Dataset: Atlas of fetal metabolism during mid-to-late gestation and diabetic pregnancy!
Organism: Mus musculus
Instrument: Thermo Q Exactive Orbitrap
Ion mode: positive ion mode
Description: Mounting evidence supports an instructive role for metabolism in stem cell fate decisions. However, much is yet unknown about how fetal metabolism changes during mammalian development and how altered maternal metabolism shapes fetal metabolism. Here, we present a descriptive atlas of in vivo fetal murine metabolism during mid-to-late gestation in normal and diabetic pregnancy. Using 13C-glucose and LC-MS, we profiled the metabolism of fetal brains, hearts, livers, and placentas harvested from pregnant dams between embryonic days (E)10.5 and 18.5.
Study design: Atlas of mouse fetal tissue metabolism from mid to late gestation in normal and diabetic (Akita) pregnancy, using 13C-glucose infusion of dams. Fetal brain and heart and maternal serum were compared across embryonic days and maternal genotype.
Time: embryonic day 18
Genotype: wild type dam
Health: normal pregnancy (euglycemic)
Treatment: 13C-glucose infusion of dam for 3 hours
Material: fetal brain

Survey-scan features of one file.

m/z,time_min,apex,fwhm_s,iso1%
277.1388,8.67,3.2e4,19,-
308.0298,8.67,2.7e4,50,-
422.2235,8.67,2.7e4,22,-
136.0967,8.67,2.2e4,19,-
111.0555,8.67,2.0e4,264,-
126.0651,8.67,1.9e4,16,-
191.1388,8.67,1.9e4,16,-
272.0873,8.67,1.8e4,28,-
126.0870,8.67,1.8e4,13,-
275.1707,8.67,1.4e4,12,-
118.0687,8.67,1.4e4,70,-
710.0732,8.72,1.4e5,16,19
142.0726,8.72,1.3e5,25,-
494.0801,8.72,1.2e5,12,-
851.0924,8.72,6.4e4,16,-
156.0248,8.72,4.4e4,53,-
382.1336,8.72,3.0e4,31,-
262.0261,8.72,2.3e4,16,-
156.1295,8.72,2.2e4,40,-
156.1019,8.72,2.0e4,19,-
234.1447,8.72,1.7e4,16,-
142.0071,8.77,2.1e5,16,-
142.0205,8.77,1.6e5,22,-
241.0484,8.77,1.5e5,22,-
142.0214,8.77,1.3e5,19,-
446.0458,8.77,1.1e5,19,-
587.0654,8.77,5.0e4,16,-
282.9185,8.77,2.9e4,22,-
382.0673,8.77,2.2e4,13,-
220.9995,8.77,2.1e4,16,-
385.0583,8.77,1.8e4,22,-
284.0790,8.77,1.8e4,25,-
305.0267,8.82,1.6e5,25,-
212.1279,8.82,1.6e5,56,-
847.1205,8.82,1.4e5,12,-
466.0199,8.82,9.5e4,19,-
143.0234,8.82,8.5e4,25,-
635.5919,8.82,8.4e4,12,-
776.6103,8.82,8.1e4,12,-
576.0722,8.82,5.1e4,12,-
204.1341,8.82,5.0e4,22,-
607.0388,8.82,5.0e4,16,-
728.0836,8.82,4.3e4,12,-
787.5999,8.82,4.1e4,12,-
157.0736,8.82,4.1e4,34,-
156.0976,8.82,3.9e4,28,-
647.5642,8.82,3.4e4,12,-
718.0728,8.82,3.0e4,12,-
205.0221,8.82,3.0e4,22,-
245.0893,8.82,2.7e4,16,-
246.0487,8.82,2.6e4,16,-
577.0556,8.82,2.5e4,12,-
156.0833,8.82,2.3e4,19,-
431.0906,8.82,2.2e4,15,-
312.1311,8.82,2.1e4,15,-
261.1552,8.82,2.1e4,16,-
590.1285,8.82,1.7e4,19,-
144.1018,8.82,1.5e4,69,-
139.0501,8.82,1.4e4,60,-
142.0089,8.88,1.9e5,19,-
142.0458,8.88,1.7e5,19,-
212.1313,8.88,1.2e5,38,-
343.0115,8.88,1.0e5,25,-
232.1401,8.88,8.0e4,19,-
319.1604,8.88,6.6e4,19,-
349.0537,8.88,6.6e4,22,-
494.1323,8.88,5.5e4,22,-
146.1649,8.88,5.1e4,16,-
142.0337,8.88,4.9e4,25,-
142.0486,8.88,3.9e4,31,-
205.0346,8.88,3.5e4,44,-
277.0959,8.88,3.4e4,25,-
304.1608,8.88,3.4e4,25,-
446.0324,8.88,3.0e4,12,-
382.1995,8.88,2.6e4,38,-
179.9821,8.88,2.4e4,41,-
587.0497,8.88,2.0e4,15,-
89.1078,8.88,1.8e4,15,-
284.0419,8.88,1.8e4,19,-
142.0703,8.93,1.7e5,28,-
233.1492,8.93,1.5e5,19,-
235.0921,8.93,1.4e5,28,-
262.1028,8.93,1.3e5,38,22
250.0505,8.93,1.3e5,15,-
219.1336,8.93,9.9e4,19,-
519.1780,8.93,9.4e4,50,-
364.0929,8.93,6.8e4,16,-
290.1451,8.93,5.8e4,12,-
247.1396,8.93,5.6e4,19,-
409.1210,8.93,4.5e4,16,-
449.1093,8.93,4.2e4,28,-
261.1203,8.93,4.1e4,37,-
308.1470,8.93,2.9e4,56,-
344.0582,8.93,2.6e4,12,-
283.1729,8.93,2.6e4,22,-
262.1505,8.93,2.2e4,22,-
171.0875,8.93,2.2e4,50,-
156.0822,8.93,2.1e4,22,-
295.1494,8.93,1.6e4,34,-
220.0034,8.98,1.6e5,34,-
212.0639,8.98,1.1e5,19,-
663.0594,8.98,1.1e5,12,-
522.2020,8.98,7.5e4,28,-
203.0830,8.98,6.8e4,15,-
262.1390,8.98,6.5e4,19,-
203.0212,8.98,5.7e4,18,-
209.0590,8.98,5.4e4,22,-
203.0411,8.98,5.3e4,12,-
465.0772,8.98,4.9e4,15,-
545.9857,8.98,4.6e4,12,-
305.1084,8.98,4.4e4,19,-
308.1515,8.98,4.2e4,22,-
308.0344,8.98,4.0e4,22,-
134.0270,8.98,3.8e4,19,-
217.0817,8.98,3.3e4,25,-
257.1492,8.98,3.1e4,88,-
823.7617,8.98,3.0e4,22,-
285.0925,8.98,2.9e4,31,-
293.1701,8.98,2.8e4,18,-
329.1560,8.98,2.5e4,16,-
184.0865,8.98,2.3e4,19,-
104.0729,8.98,1.9e4,47,-
190.0496,8.98,1.9e4,427,-
227.2115,8.98,1.5e4,63,-
221.0765,9.03,1.6e5,19,-
248.0872,9.03,1.3e5,18,-
335.0729,9.03,1.3e5,18,-
194.1174,9.03,1.0e5,354,-
106.0502,9.03,7.5e4,25,-
271.1046,9.03,7.0e4,25,-
422.9776,9.03,6.7e4,15,-
543.0739,9.03,6.5e4,15,-
133.0608,9.03,6.2e4,31,-
308.1088,9.03,5.1e4,25,-
308.0720,9.03,4.1e4,28,-
522.0407,9.03,4.1e4,12,-
244.0661,9.03,4.0e4,25,-
471.0932,9.03,4.0e4,15,-
476.0924,9.03,4.0e4,15,-
706.6554,9.03,3.8e4,22,-
308.1062,9.03,3.8e4,47,-
179.0484,9.03,3.1e4,31,-
380.1573,9.03,3.0e4,34,-
247.0474,9.03,2.9e4,28,-
190.1184,9.03,2.8e4,12,-
301.0699,9.03,2.8e4,25,-
281.0291,9.03,2.5e4,19,-
549.2873,9.03,2.4e4,31,-
646.1937,9.03,2.3e4,19,-
322.0892,9.03,2.1e4,12,-
203.0914,9.03,2.1e4,12,-
76.0214,9.03,1.9e4,34,-
212.1778,9.08,1.8e5,22,-
285.1204,9.08,1.8e5,19,-
212.1053,9.08,1.2e5,149,-
233.1128,9.08,1.1e5,19,-
122.0813,9.08,1.0e5,271,-
212.1034,9.08,7.4e4,88,-
330.0742,9.08,6.8e4,22,-
299.9694,9.08,6.7e4,19,-
706.3683,9.08,5.8e4,44,-
282.0999,9.08,5.5e4,28,-
212.1249,9.08,5.5e4,18,-
308.2354,9.08,5.1e4,18,-
386.1456,9.08,4.0e4,16,-
457.9249,9.08,3.8e4,19,-
729.1038,9.08,3.2e4,12,-
212.1156,9.08,3.1e4,53,-
618.5744,9.08,3.0e4,38,-
391.1008,9.08,2.8e4,12,-
549.3990,9.08,2.8e4,41,-
293.0972,9.08,2.7e4,31,-
823.5939,9.08,2.6e4,28,83
260.0438,9.08,2.4e4,25,-
270.0638,9.08,2.3e4,16,-
302.0706,9.08,1.9e4,19,-
157.0970,9.08,1.9e4,169,-
233.0586,9.08,1.8e4,31,-
166.0862,9.08,1.8e4,102,-
434.3337,9.08,1.7e4,82,-
178.0353,9.08,1.4e4,63,-
279.0470,9.13,1.9e5,12,-
76.0399,9.13,1.9e5,28,-
205.0817,9.13,1.4e5,19,15
588.0855,9.13,1.2e5,16,16
705.9388,9.13,9.8e4,25,-
706.2250,9.13,9.6e4,41,-
389.1308,9.13,8.4e4,22,-
202.9764,9.13,7.4e4,22,-
379.9354,9.13,4.4e4,19,-
705.7957,9.13,4.0e4,16,-
307.9471,9.13,3.7e4,47,-
181.0705,9.13,3.2e4,16,-
261.9846,9.13,2.9e4,15,-
109.0287,9.13,2.9e4,12,-
161.1283,9.13,2.8e4,19,-
207.0052,9.13,2.5e4,16,-
84.0440,9.13,2.1e4,28,-
823.4262,9.13,2.0e4,47,108
243.9783,9.13,1.8e4,16,-
